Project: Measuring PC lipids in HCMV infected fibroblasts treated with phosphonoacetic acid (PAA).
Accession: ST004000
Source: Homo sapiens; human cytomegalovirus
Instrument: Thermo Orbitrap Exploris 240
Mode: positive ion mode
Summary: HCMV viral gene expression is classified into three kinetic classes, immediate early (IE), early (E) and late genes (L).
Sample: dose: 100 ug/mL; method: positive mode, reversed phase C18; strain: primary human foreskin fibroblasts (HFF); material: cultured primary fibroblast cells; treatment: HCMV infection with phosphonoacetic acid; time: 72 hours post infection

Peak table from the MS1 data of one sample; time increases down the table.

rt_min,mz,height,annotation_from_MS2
0.12,350.9824,9.8e5,
1.95,231.0350,1.1e6,
1.97,217.0194,8.7e5,
2.03,347.0644,1.3e6,
2.07,558.4210,9.3e5,
2.12,304.2998,1.2e6,
2.26,616.4629,8.9e5,C30H66NO11+
2.49,273.0910,1.3e6,
4.31,502.2927,1.5e6,C23H46NO7P [M+Na]+
4.41,315.1743,1.4e6,C23H23O+
4.57,504.3084,1.1e6,
4.62,496.3396,8.5e6,LPC 16:0; C24H50NO7P [M+H]+
4.67,480.3083,1.8e6,LPE 18:1; C23H46NO7P [M+H]+
4.68,522.3552,7.9e6,LPC 18:1; C26H52NO7P [M+H]+
4.91,311.0981,1.5e6,
5.07,256.2634,1.4e7,
5.07,532.3395,1.1e6,
5.07,508.3759,8.6e5,
5.13,482.3240,1.9e6,
5.16,524.3708,6.1e6,LPC 18:0; C26H54NO7P [M+H]+
5.34,413.3237,9.7e6,
5.34,391.3418,1.9e6,
5.34,450.4152,1.2e6,
5.34,492.4620,1.2e6,
5.37,257.2668,2.5e6,
5.45,439.3393,1.7e6,
5.45,388.1822,9.2e5,
5.47,311.0980,2.9e6,
5.52,434.1695,2.5e6,
5.52,237.0792,2.4e6,
5.53,339.2869,7.3e6,
5.53,317.3050,1.5e6,
5.53,729.5638,1.2e6,
5.58,284.2947,1.8e7,
5.61,365.3025,4.1e6,
5.63,343.3206,1.3e6,
5.63,756.5830,1.1e6,
5.65,381.2976,1.7e6,
5.65,755.5798,1.2e6,
5.68,767.6355,8.6e5,
5.76,441.3548,1.1e6,
5.77,493.4079,2.0e7,
5.79,413.2661,2.4e7,
5.79,415.2724,1.1e6,
5.87,414.2696,6.9e6,
5.87,429.2401,6.5e6,
5.87,393.2906,5.7e6,
5.87,506.3838,1.6e6,C30H52NO5+
5.87,280.1623,1.5e6,
5.92,338.3417,6.5e6,C22H43NO [M+H]+
5.93,371.3155,2.4e6,Di(2-ethylhexyl) adipate; C22H42O4 [M+H]+
5.93,462.2008,2.2e6,
5.93,261.1484,1.2e6,
5.93,385.1170,1.1e6,
5.93,237.0794,9.0e5,
5.95,492.4045,6.0e7,
5.95,478.3888,4.7e7,C29H52NO4+
5.95,392.2877,4.1e7,
5.95,450.3577,4.0e7,C27H48NO4+
5.95,464.3732,2.7e7,C28H50NO4+
5.95,279.1590,9.5e6,C16H23O4+
5.95,435.3216,3.6e6,
5.95,367.3183,2.0e6,
5.95,430.2433,1.9e6,
5.95,757.5950,1.6e6,
5.98,798.5878,6.9e6,
5.98,494.4110,3.4e6,
5.98,1175.7014,1.7e6,
6.00,391.2842,1.6e8,
6.00,803.5430,2.1e7,
6.00,1153.7193,3.3e6,
6.00,819.5168,2.7e6,
6.05,489.3127,1.4e6,C29H46O4P+
6.08,576.4174,1.4e6,
6.14,776.5799,1.4e6,
6.16,590.4330,1.6e6,
6.17,366.3730,4.8e6,
6.21,1227.7570,1.3e6,
6.21,1249.7391,1.2e6,
6.24,838.5592,1.8e6,C46H81NO10P+
6.24,843.5146,1.0e6,
6.25,676.4911,1.2e6,C36H71NO8P+
6.27,790.5593,9.0e5,
6.32,857.5149,1.6e6,C43H79O13P [M+Na]+
6.33,852.5595,1.9e6,PI 34:2; C43H79O13P [M+NH4]+
6.33,575.5032,1.0e6,
6.37,1046.6594,6.4e6,
6.37,1024.6775,6.4e6,
6.37,876.5594,1.5e6,
6.37,881.5148,8.9e5,
6.38,675.5434,1.2e7,C37H75N2O6P [M+H]+
6.38,726.5027,1.1e6,
6.38,697.5255,1.1e6,C37H75N2NaO6P+
6.38,771.5144,9.8e5,
6.43,902.5750,5.5e6,PI 38:5; C47H81O13P [M+NH4]+
6.43,929.5120,1.1e6,
6.45,907.5302,3.4e6,C47H81O13P [M+Na]+
6.45,625.5188,1.3e6,
6.45,885.5481,1.3e6,C47H81O13P [M+H]+
6.46,702.5072,2.2e6,C38H72NO8P [M+H]+
6.48,792.5748,4.9e6,
6.48,797.5301,4.2e6,
6.48,775.5479,2.3e6,
6.48,339.2893,2.3e6,
6.48,819.5129,1.5e6,
6.48,876.6687,1.0e6,
6.50,678.5066,2.1e7,PC 28:0; C36H72NO8P [M+H]+
6.50,701.5590,1.5e7,SM 34:2;O2; C39H77N2O6P [M+H]+
6.50,723.5411,1.9e6,
6.50,700.4887,1.2e6,C36H72NNaO8P+
6.53,240.2685,4.9e6,C16H34N+
6.53,884.6066,3.6e6,
6.53,862.6246,3.1e6,C46H88NO13+
6.59,689.5590,6.5e6,
6.59,854.5751,4.4e6,PI 34:1; C43H81O13P [M+NH4]+
6.59,859.5309,3.0e6,C43H81O13P [M+Na]+
6.59,577.5188,2.2e6,C37H69O4+
6.59,719.5694,2.1e6,
6.59,878.5751,1.2e6,
6.59,881.5124,1.1e6,
6.59,716.5223,9.3e5,C39H75NO8P+
6.61,728.5228,2.5e6,C40H75NO8P+
6.61,429.3727,2.2e6,C29H49O2+
6.61,837.5485,1.6e6,C43H81O13P [M+H]+
6.61,818.5905,1.1e6,C44H85NO10P+
6.62,726.5044,2.6e6,C38H74NNaO8P+
6.64,704.5223,4.3e7,PC 30:1; C38H74NO8P [M+H]+
6.64,688.4909,1.1e6,
6.66,266.2842,3.2e6,C18H36N+
6.69,537.5351,9.5e6,
6.69,880.5907,8.7e6,PI 36:2; C45H83O13P [M+NH4]+
6.69,638.6556,6.8e6,
6.69,885.5460,5.2e6,C45H83O13P [M+Na]+
6.69,624.6399,4.8e6,
6.69,603.5344,3.4e6,C39H71O4+
6.69,462.1464,2.8e6,
6.69,445.1199,2.7e6,
6.69,863.5642,2.4e6,C45H83O13P [M+H]+
6.69,596.6086,1.7e6,
6.69,610.6242,1.4e6,
6.69,907.5281,1.3e6,
6.69,429.0886,1.1e6,
6.72,766.5600,9.7e5,C40H81NO10P+
6.74,692.5224,4.9e6,
6.74,931.5277,1.5e6,
6.75,904.5907,1.3e7,PI 38:4; C47H83O13P [M+NH4]+
6.75,909.5461,5.4e6,
6.75,887.5638,3.7e6,C47H83O13P [M+H]+
6.75,627.5341,3.3e6,
6.77,730.5378,5.5e7,C40H77NO8P+
6.77,754.5384,4.0e6,
6.77,752.5202,2.7e6,
6.77,733.5468,1.2e6,
6.78,700.5720,4.3e6,HexCer 34:1;O2; C40H77NO8 [M+H]+
6.78,722.5524,2.1e6,
6.78,738.5066,1.3e6,
6.80,726.0585,1.7e6,
6.80,682.5610,9.2e5,
6.80,1433.1058,9.0e5,
6.80,1428.1264,8.9e5,
6.82,703.5745,3.6e8,
6.82,725.5565,2.6e7,
6.82,861.5317,2.4e6,
6.82,1406.1422,2.0e6,
6.82,804.5528,1.9e6,PC 38:7; C46H78NO8P [M+H]+
6.83,718.5379,1.8e7,
6.83,741.5300,3.8e6,
6.83,930.6066,1.3e6,PI 40:5; C49H85O13P [M+NH4]+
6.83,776.5806,1.3e6,
6.83,1138.7553,9.6e5,
6.83,1076.8414,9.4e5,
6.88,784.5101,1.3e6,
6.90,510.4879,1.5e6,
6.91,492.4771,2.1e6,C32H63NO3 [M+H-H2O]+
6.96,706.5379,8.6e7,C38H76NO8P [M+H]+
6.96,729.5907,4.9e6,C41H82N2O6P+
6.96,728.5202,4.8e6,
6.96,864.4946,1.1e6,
6.98,690.5068,8.6e6,
6.98,712.4882,1.6e6,
6.98,736.5856,1.6e6,
6.98,209.2012,9.4e5,
7.01,727.5724,2.4e6,
7.02,240.2685,2.3e7,C16H34N+
7.02,911.5615,3.1e6,C47H85NaO13P+
7.04,518.4927,3.7e6,C34H64NO2+
7.04,1439.0860,1.1e6,
7.05,906.6063,2.1e7,
7.05,882.6058,1.1e7,PI 36:1; C45H85O13P [M+NH4]+
7.05,629.5495,7.9e6,
7.05,605.5498,6.5e6,C39H73O4+
7.05,865.5795,4.1e6,C45H85O13P [M+H]+
7.05,536.5034,3.2e6,C34H65NO3 [M+H]+
7.05,887.5613,1.8e6,C45H85O13P [M+Na]+
7.07,705.5906,3.5e7,C39H82N2O6P+
7.07,756.5540,3.1e7,
7.07,788.5434,6.5e6,PS 36:2; C42H78NO10P [M+H]+
7.07,889.5795,4.6e6,
7.07,1237.8140,3.9e6,C63H117N2O21+
7.07,792.6104,2.0e6,
